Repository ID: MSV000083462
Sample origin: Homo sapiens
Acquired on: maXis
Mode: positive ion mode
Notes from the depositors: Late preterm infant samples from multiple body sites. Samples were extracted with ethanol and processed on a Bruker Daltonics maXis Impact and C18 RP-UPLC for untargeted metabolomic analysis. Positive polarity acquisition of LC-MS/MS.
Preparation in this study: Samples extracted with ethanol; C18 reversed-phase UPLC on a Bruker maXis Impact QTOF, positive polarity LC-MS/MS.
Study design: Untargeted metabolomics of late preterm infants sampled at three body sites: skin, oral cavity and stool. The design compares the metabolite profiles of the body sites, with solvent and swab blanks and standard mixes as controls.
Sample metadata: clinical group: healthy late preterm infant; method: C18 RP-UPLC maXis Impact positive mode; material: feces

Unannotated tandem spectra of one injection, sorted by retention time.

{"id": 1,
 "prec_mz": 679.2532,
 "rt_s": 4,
 "masses": [337.1053, 338.1104, 365.1359, 366.1389],
 "heights": [48, 7, 100, 23]}

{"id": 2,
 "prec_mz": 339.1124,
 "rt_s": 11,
 "masses": [105.0342, 130.9990, 149.0117, 149.0560, 163.0765, 337.1055],
 "heights": [32, 5, 4, 5, 19, 100]}

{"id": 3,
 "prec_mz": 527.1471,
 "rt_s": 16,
 "masses": [138.0548, 168.0683, 174.0448, 183.0510, 184.0540, 191.0374, 192.0555, 200.0444, 203.0517, 204.0867, 245.0516, 247.0714, 255.0716, 256.0801, 257.0785, 263.0614, 264.0719, 265.0819, 272.0670, 273.0800, 279.0400, 281.0719, 305.0793, 321.0486, 337.1040, 346.1107, 347.0971, 348.1026, 349.1113, 362.0993, 365.1064, 366.1086, 383.1035, 435.1258, 467.1343, 509.1519],
 "heights": [12, 7, 10, 26, 7, 14, 15, 17, 12, 9, 27, 9, 17, 35, 11, 22, 48, 16, 10, 34, 8, 20, 22, 7, 10, 17, 40, 6, 28, 16, 100, 17, 8, 6, 6, 12]}

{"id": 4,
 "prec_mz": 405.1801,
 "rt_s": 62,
 "masses": [181.0545, 199.0649, 200.0720, 217.0750, 218.0763, 227.0621, 235.0853, 245.0698, 246.0708, 263.0808, 264.0842, 341.1630],
 "heights": [7, 32, 4, 100, 8, 5, 29, 73, 5, 31, 5, 5]}

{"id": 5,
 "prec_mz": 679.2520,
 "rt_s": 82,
 "masses": [337.1054, 338.1080, 365.1364, 366.1396],
 "heights": [50, 9, 100, 17]}

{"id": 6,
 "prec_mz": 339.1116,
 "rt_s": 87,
 "masses": [105.0329, 163.0760, 215.0219, 337.0641, 337.1063, 339.1124],
 "heights": [19, 16, 5, 7, 100, 8]}

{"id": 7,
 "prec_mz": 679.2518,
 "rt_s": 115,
 "masses": [337.1052, 338.1105, 365.1368, 366.1392, 367.1471],
 "heights": [63, 11, 100, 29, 4]}

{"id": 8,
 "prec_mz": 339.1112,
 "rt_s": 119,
 "masses": [105.0346, 163.0744, 217.0395, 225.0170, 235.0517, 337.1038],
 "heights": [35, 20, 9, 5, 9, 100]}

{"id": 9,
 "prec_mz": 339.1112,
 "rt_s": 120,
 "masses": [105.0348, 149.0630, 163.0755, 215.0214, 217.0361, 235.0506, 285.0703, 337.1057],
 "heights": [30, 5, 22, 6, 10, 5, 5, 100]}

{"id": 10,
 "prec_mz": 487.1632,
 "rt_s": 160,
 "masses": [209.0793, 210.0832, 301.0741, 302.0762, 303.0735],
 "heights": [37, 5, 100, 14, 5]}

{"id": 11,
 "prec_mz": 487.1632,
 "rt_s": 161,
 "masses": [209.0788, 210.0835, 301.0750, 302.0760, 303.0701],
 "heights": [36, 5, 100, 16, 6]}

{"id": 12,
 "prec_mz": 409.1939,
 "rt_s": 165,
 "masses": [109.0303, 203.0547, 268.0820, 281.1069, 323.1172, 391.1943, 392.1976, 407.1843, 409.1886],
 "heights": [3, 2, 8, 3, 3, 48, 9, 7, 100]}

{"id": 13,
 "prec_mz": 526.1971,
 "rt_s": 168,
 "masses": [204.0889, 216.0872, 217.0881, 230.1039, 240.0885, 241.0931, 246.1015, 265.1448, 268.0881, 281.1385, 283.1532, 300.1102, 301.1123, 333.1317, 337.1056, 338.1094, 343.1164, 344.1249, 361.1237, 375.1407, 393.1525, 394.1492],
 "heights": [9, 100, 11, 7, 15, 6, 9, 5, 7, 5, 16, 95, 12, 7, 31, 11, 7, 4, 22, 10, 50, 8]}

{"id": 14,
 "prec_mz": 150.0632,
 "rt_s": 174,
 "masses": [77.0387, 95.0505, 105.0351, 106.0492],
 "heights": [18, 36, 100, 4]}

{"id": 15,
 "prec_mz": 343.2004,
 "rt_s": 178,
 "masses": [105.0341, 106.0353, 117.0706, 123.1168, 138.0537, 143.0962, 145.0506, 163.0759, 164.0764, 181.0464, 202.1077, 203.1126, 228.1252, 243.1463],
 "heights": [100, 5, 4, 14, 4, 5, 21, 88, 6, 4, 43, 5, 4, 5]}

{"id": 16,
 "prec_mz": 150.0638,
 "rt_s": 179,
 "masses": [77.0402, 95.0504, 105.0351, 106.0378, 143.0015, 150.0648],
 "heights": [24, 38, 100, 6, 6, 4]}

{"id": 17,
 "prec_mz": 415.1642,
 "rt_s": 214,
 "masses": [173.0573, 209.0511, 227.0605, 245.0700, 246.0736, 263.0806, 264.0848, 281.0898, 415.1637],
 "heights": [5, 5, 29, 93, 10, 100, 13, 8, 8]}

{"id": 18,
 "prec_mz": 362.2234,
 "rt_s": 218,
 "masses": [89.0612, 105.0343, 133.0880, 152.0723, 163.0759, 164.0761, 185.1082, 199.0869, 199.1226, 200.0957, 200.1284, 201.0931, 213.1051, 214.1091, 227.0788, 227.1188, 228.0921, 240.0888, 241.0976, 243.1056, 255.1127, 256.1159, 271.1081, 272.1184, 273.1230, 274.1256, 283.1066, 284.1163, 301.1195, 302.1203, 315.1350, 333.1482],
 "heights": [12, 26, 6, 7, 46, 11, 10, 5, 17, 17, 5, 4, 14, 5, 5, 20, 6, 5, 15, 5, 45, 10, 8, 7, 100, 18, 23, 5, 39, 10, 5, 6]}

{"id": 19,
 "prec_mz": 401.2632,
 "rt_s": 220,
 "masses": [73.0298, 80.0561, 87.0453, 89.0610, 102.0679, 124.0805, 133.0877, 144.0785, 161.0662, 163.0293, 174.0753, 177.1117, 181.0489, 183.0795, 189.0421, 196.0891, 205.0898, 207.0551, 218.0983, 221.1391, 225.0620, 227.0993, 233.0701, 240.1129, 251.0798, 262.1267, 271.1306, 277.0949, 284.1377, 295.1060, 321.1208, 347.1349, 359.1821, 365.1506, 381.1980, 381.6980],
 "heights": [10, 11, 9, 100, 12, 11, 94, 6, 17, 7, 13, 37, 6, 11, 7, 29, 10, 35, 28, 14, 9, 6, 31, 21, 64, 28, 9, 46, 9, 10, 25, 7, 9, 14, 54, 11]}

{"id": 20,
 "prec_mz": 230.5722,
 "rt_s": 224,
 "masses": [77.0398, 95.0499, 105.0346, 106.0378, 149.0603, 150.0639, 160.9921, 163.0293, 179.0022, 181.0387, 197.0125, 198.0175, 215.0234, 216.0267],
 "heights": [6, 10, 100, 9, 44, 8, 14, 6, 29, 4, 48, 5, 74, 5]}

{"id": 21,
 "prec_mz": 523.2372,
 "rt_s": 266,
 "masses": [169.0503, 425.2693, 426.2735, 427.2722, 443.2798, 444.2835, 523.2370],
 "heights": [5, 100, 36, 5, 31, 8, 34]}

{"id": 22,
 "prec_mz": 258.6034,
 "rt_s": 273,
 "masses": [95.0498, 105.0343, 106.0363, 160.9915, 163.0761, 164.0798, 179.0018, 197.0129, 198.0151, 211.0281, 215.0231, 216.0283, 229.0389],
 "heights": [5, 100, 10, 12, 34, 7, 30, 49, 4, 6, 74, 7, 4]}

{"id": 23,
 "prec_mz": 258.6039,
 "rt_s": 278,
 "masses": [85.0284, 105.0344, 106.0378, 131.0027, 160.9921, 162.1132, 163.0759, 173.0494, 179.0019, 197.0123, 198.0170, 215.0233, 216.0270, 233.0329],
 "heights": [7, 79, 6, 4, 18, 7, 27, 4, 39, 68, 7, 100, 8, 6]}

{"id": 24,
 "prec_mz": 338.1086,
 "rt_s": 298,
 "masses": [81.0709, 93.0701, 106.0632, 107.0869, 119.0832, 143.0877, 149.0077, 318.2444, 336.1800, 336.2527, 338.1103],
 "heights": [55, 33, 32, 55, 36, 32, 34, 100, 31, 52, 96]}

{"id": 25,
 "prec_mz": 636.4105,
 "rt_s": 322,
 "masses": [126.0553, 138.0552, 144.0654, 168.0661, 186.0779, 204.0876, 205.0885, 227.1245, 337.1063, 397.3091, 398.3164, 613.3049],
 "heights": [54, 26, 9, 19, 16, 100, 8, 5, 5, 7, 4, 5]}

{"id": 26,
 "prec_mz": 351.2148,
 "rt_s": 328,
 "masses": [81.0724, 93.0698, 95.0865, 105.0337, 109.0639, 123.0821, 133.1004, 135.1158, 147.1200, 157.1041, 159.1143, 223.0972, 335.1819, 349.1682, 349.1997, 351.2149],
 "heights": [6, 8, 7, 7, 6, 7, 7, 6, 5, 6, 5, 15, 6, 6, 18, 100]}

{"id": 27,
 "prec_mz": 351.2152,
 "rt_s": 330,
 "masses": [109.0661, 133.0981, 135.0811, 137.0991, 151.1135, 153.0878, 157.1017, 223.0947, 245.0685, 291.1957, 335.1854, 349.1909, 351.2137],
 "heights": [6, 6, 5, 8, 5, 6, 5, 9, 5, 7, 9, 16, 100]}

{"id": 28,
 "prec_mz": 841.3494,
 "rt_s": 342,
 "masses": [221.1354, 279.1740, 280.1794, 339.1955, 340.1955, 399.2201, 400.2165, 481.2203, 541.2460, 601.2629, 661.2828, 662.2930, 721.3049, 722.3048, 723.3023, 781.3266, 782.3283, 783.3358, 839.4347, 841.3469],
 "heights": [3, 5, 2, 6, 3, 3, 2, 1, 3, 3, 7, 2, 11, 6, 2, 35, 16, 4, 1, 100]}

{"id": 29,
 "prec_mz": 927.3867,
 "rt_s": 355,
 "masses": [263.1842, 305.1903, 306.1985, 365.2105, 366.2148, 425.2271, 426.2320, 486.2580, 611.2794, 613.2963, 615.3505, 627.2753, 628.2848, 687.3151, 747.3173, 748.3282, 807.3418, 808.3410, 867.3635, 868.3669, 869.3683, 870.3660, 925.4770, 927.3825],
 "heights": [1, 2, 1, 4, 1, 3, 1, 1, 1, 2, 1, 1, 1, 1, 4, 1, 10, 3, 24, 11, 3, 1, 1, 100]}

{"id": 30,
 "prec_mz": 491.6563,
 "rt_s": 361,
 "masses": [105.0340, 149.0602, 150.0636, 179.0019, 197.0127, 215.0232, 267.0543, 285.0650, 334.0967, 335.0999, 371.0808, 389.0916, 475.1069, 476.1107],
 "heights": [40, 63, 7, 4, 7, 10, 6, 9, 100, 12, 13, 9, 30, 9]}
